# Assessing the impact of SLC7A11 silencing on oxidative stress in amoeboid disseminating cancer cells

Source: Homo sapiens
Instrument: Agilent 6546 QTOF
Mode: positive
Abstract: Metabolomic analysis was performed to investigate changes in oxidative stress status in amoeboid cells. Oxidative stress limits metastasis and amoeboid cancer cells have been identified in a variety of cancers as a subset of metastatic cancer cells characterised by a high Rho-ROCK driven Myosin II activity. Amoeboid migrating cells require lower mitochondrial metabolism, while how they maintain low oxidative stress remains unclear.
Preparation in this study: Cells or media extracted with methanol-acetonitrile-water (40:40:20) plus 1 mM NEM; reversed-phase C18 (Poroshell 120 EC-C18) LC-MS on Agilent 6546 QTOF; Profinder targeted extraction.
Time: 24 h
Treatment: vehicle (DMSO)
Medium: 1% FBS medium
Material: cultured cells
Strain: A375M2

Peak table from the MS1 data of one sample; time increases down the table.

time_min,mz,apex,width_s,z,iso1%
4.24,174.110,5.5e3,8,-,-
4.25,130.097,3.2e4,7,-,-
4.25,402.079,2.4e4,6,1,36
4.25,183.111,1.7e4,10,-,-
4.25,167.996,1.7e4,6,-,-
4.25,209.057,1.6e4,11,-,-
4.25,140.001,1.6e4,6,-,-
4.25,121.991,1.5e4,6,-,-
4.25,827.081,1.4e4,9,1,38
4.25,203.222,1.2e4,40,-,-
4.25,235.073,1.2e4,7,-,-
4.25,237.133,1.1e4,8,1,23
4.25,668.117,1.1e4,5,-,-
4.25,225.017,1.0e4,13,-,-
4.25,258.143,9.6e3,8,-,-
4.25,951.268,8.1e3,7,-,-
4.25,355.042,7.6e3,5,-,-
4.25,214.001,7.4e3,12,-,-
4.25,126.021,7.3e3,8,-,-
4.25,440.038,7.1e3,5,-,-
4.25,174.013,6.7e3,4,-,-
4.25,233.057,6.5e3,11,-,-
4.27,451.147,2.4e4,9,1,33
4.27,215.101,1.9e4,13,-,-
4.27,368.074,1.6e4,5,-,-
4.27,178.016,1.4e4,9,-,-
4.27,257.055,1.0e4,10,-,-
4.27,101.070,8.0e3,22,-,-
4.27,715.038,7.7e3,10,-,-
4.27,322.146,7.6e3,9,-,-
4.27,701.208,7.0e3,7,-,-
4.27,390.053,6.2e3,10,-,-
4.27,449.004,5.9e3,13,-,-
4.29,473.116,1.7e4,10,1,37
4.29,143.117,8.0e3,18,-,-
4.30,739.153,2.0e4,8,1,28
4.30,156.092,1.1e4,15,-,-
4.30,450.990,1.1e4,15,-,-
4.30,486.958,7.9e3,17,-,-
4.30,777.098,6.9e3,7,-,-
